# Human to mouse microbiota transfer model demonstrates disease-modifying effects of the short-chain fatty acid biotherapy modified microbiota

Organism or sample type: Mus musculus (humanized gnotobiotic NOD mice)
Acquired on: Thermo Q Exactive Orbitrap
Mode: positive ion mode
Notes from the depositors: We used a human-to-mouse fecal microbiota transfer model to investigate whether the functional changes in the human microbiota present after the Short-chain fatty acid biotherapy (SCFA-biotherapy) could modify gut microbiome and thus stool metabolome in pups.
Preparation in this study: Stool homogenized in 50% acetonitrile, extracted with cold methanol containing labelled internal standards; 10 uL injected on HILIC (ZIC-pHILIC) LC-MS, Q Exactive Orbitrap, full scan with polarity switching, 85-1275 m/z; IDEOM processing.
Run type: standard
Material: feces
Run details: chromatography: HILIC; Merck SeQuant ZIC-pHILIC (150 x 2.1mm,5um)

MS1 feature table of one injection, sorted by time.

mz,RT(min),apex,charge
174.092,6.85,2.6e5,-
169.072,6.85,2.5e5,-
384.221,6.85,1.6e5,-
358.918,6.85,1.5e5,-
305.092,6.87,3.8e5,-
156.987,6.87,1.7e5,-
319.896,6.87,1.6e5,-
276.183,6.87,1.2e5,-
238.094,6.88,2.3e5,-
288.067,6.88,2.0e5,-
123.091,6.88,1.7e5,-
240.133,6.88,1.4e5,-
292.876,6.88,1.4e5,-
134.979,6.90,2.2e5,-
477.116,6.91,5.2e5,1
124.053,6.91,4.6e5,-
142.065,6.91,2.3e5,-
206.068,6.91,1.9e5,-
260.076,6.91,1.8e5,-
342.266,6.91,1.3e5,-
176.006,6.93,2.1e5,-
360.181,6.93,1.3e5,-
288.145,6.93,1.1e5,-
155.107,6.93,1.1e5,-
106.972,6.93,1.1e5,-
155.118,6.95,1.5e5,-
424.111,6.95,1.2e5,-
190.071,6.98,1.8e5,-
140.071,6.98,1.4e5,-
202.051,6.98,1.1e5,-
423.108,6.99,3.9e5,-
89.060,6.99,3.4e5,-
129.052,6.99,1.5e5,-
226.905,6.99,1.3e5,-
340.338,6.99,1.3e5,-
453.410,7.01,1.6e5,-
227.199,7.01,1.3e5,-
131.118,7.02,4.5e5,-
97.040,7.02,1.6e5,-
135.044,7.02,1.1e5,-
304.250,7.02,1.1e5,-
256.059,7.04,1.8e5,-
296.052,7.04,1.7e5,-
124.112,7.06,1.3e5,-
286.144,7.06,1.3e5,-
262.144,7.06,1.1e5,-
142.123,7.07,3.0e5,-
214.253,7.07,1.8e5,-
174.149,7.07,1.5e5,-
210.111,7.07,1.5e5,-
244.191,7.07,1.1e5,-
333.086,7.07,1.1e5,-
171.102,7.09,5.5e5,-
252.159,7.09,1.9e5,-
311.102,7.09,1.9e5,-
355.223,7.09,1.1e5,-
291.146,7.10,1.8e5,-
196.108,7.10,1.7e5,-
318.900,7.12,4.1e5,-
153.091,7.12,2.6e5,-
126.055,7.12,1.8e5,-
98.060,7.12,1.4e5,-
244.058,7.12,1.1e5,-
222.077,7.14,7.7e5,1
99.044,7.14,2.5e5,-
167.093,7.14,2.4e5,-
188.092,7.14,2.2e5,-
188.071,7.14,1.7e5,-
290.885,7.14,1.5e5,-
424.865,7.14,1.2e5,-
362.023,7.14,1.1e5,-
154.098,7.15,4.0e5,-
495.177,7.15,4.0e5,-
282.120,7.15,3.9e5,-
252.929,7.15,2.1e5,-
611.185,7.15,1.3e5,-
150.078,7.17,2.2e5,-
119.035,7.17,1.8e5,-
355.087,7.17,1.7e5,-
144.066,7.17,1.7e5,-
248.056,7.17,1.7e5,-
278.106,7.17,1.6e5,-
463.198,7.17,1.3e5,-
356.083,7.18,5.5e5,1
453.278,7.18,1.7e5,-
340.204,7.18,1.7e5,-
246.170,7.18,1.4e5,-
91.054,7.18,1.3e5,-
212.075,7.18,1.2e5,-
238.144,7.18,1.1e5,-
140.082,7.18,1.1e5,-
318.280,7.20,2.6e5,-
340.881,7.22,3.5e5,-
158.118,7.22,2.2e5,-
464.883,7.22,1.9e5,-
252.074,7.22,1.8e5,-
252.154,7.22,1.5e5,-
176.092,7.22,1.5e5,-
486.866,7.22,1.3e5,-
254.115,7.23,4.4e5,-
287.111,7.23,4.1e5,-
478.150,7.23,4.0e5,-
252.137,7.23,2.8e5,-
250.892,7.23,2.6e5,-
516.107,7.23,2.2e5,-
179.054,7.25,3.6e5,-
380.875,7.25,1.9e5,-
128.071,7.26,3.2e5,-
380.901,7.26,2.6e5,-
632.848,7.26,1.4e5,-
159.065,7.26,1.2e5,-
274.911,7.28,6.3e5,-
152.107,7.28,2.0e5,-
548.866,7.28,1.7e5,-
252.159,7.28,1.3e5,-
171.063,7.28,1.2e5,-
496.180,7.28,1.1e5,-
166.108,7.30,2.5e5,-
526.883,7.30,2.4e5,-
149.081,7.30,2.2e5,-
168.077,7.30,1.7e5,-
285.102,7.31,2.7e5,-
138.055,7.31,1.7e5,-
446.847,7.31,1.4e5,-
91.054,7.31,1.2e5,-
113.060,7.31,1.1e5,-
240.123,7.33,4.0e5,-
103.956,7.33,2.3e5,-
275.197,7.33,1.4e5,-
296.918,7.34,4.0e5,-
402.883,7.34,2.0e5,-
228.139,7.36,5.4e5,-
202.922,7.36,2.8e5,-
340.191,7.36,1.8e5,-
453.410,7.36,1.5e5,-
479.154,7.36,1.4e5,-
91.054,7.36,1.1e5,-
268.893,7.38,2.3e5,-
166.073,7.38,1.7e5,-
148.097,7.41,5.1e5,-
340.294,7.41,1.7e5,-
500.133,7.42,2.6e5,-
162.929,7.42,2.0e5,-
274.936,7.42,1.2e5,-
340.180,7.44,2.0e5,-
340.316,7.44,1.5e5,-
227.152,7.44,1.0e5,-
302.566,7.46,1.1e5,-
163.133,7.47,1.5e5,-
130.050,7.47,1.2e5,-
303.087,7.49,2.1e5,-
229.143,7.50,1.4e5,-
210.080,7.50,1.3e5,-
256.300,7.52,1.4e5,-
199.170,7.54,1.0e5,-
213.178,7.55,1.6e5,-
102.128,7.55,1.2e5,-
209.102,7.55,1.1e5,-
149.117,7.57,1.6e5,-
340.205,7.57,1.4e5,-
539.165,7.57,1.3e5,-
215.094,7.57,1.1e5,-
448.130,7.58,3.8e5,-
140.054,7.58,1.5e5,-
248.056,7.58,1.1e5,-
234.020,7.60,1.4e5,-
234.185,7.62,1.6e5,-
215.103,7.62,1.4e5,-
338.981,7.63,2.8e5,-
212.129,7.63,1.7e5,-
136.022,7.63,1.6e5,-
462.350,7.63,1.5e5,-
125.032,7.63,1.3e5,-
302.566,7.65,1.4e5,-
125.027,7.65,1.4e5,-
193.134,7.65,1.2e5,-
150.027,7.65,1.1e5,-
400.981,7.66,1.8e5,-
239.150,7.66,1.7e5,-
268.993,7.66,1.6e5,-
187.108,7.66,1.5e5,-
630.947,7.66,1.5e5,-
99.055,7.66,1.1e5,-
546.965,7.68,1.8e5,-
219.175,7.68,1.4e5,-
399.079,7.69,4.2e5,-
209.069,7.69,2.1e5,-
422.122,7.69,1.9e5,-
651.027,7.69,1.6e5,-
180.102,7.69,1.1e5,-
273.009,7.71,3.4e5,-
343.307,7.71,2.5e5,-
157.086,7.71,2.4e5,-
232.170,7.71,2.1e5,-
213.123,7.71,1.8e5,-
392.288,7.71,1.5e5,-
422.963,7.71,1.5e5,-
100.039,7.71,1.4e5,-
373.259,7.71,1.3e5,-
378.998,7.72,2.3e5,-
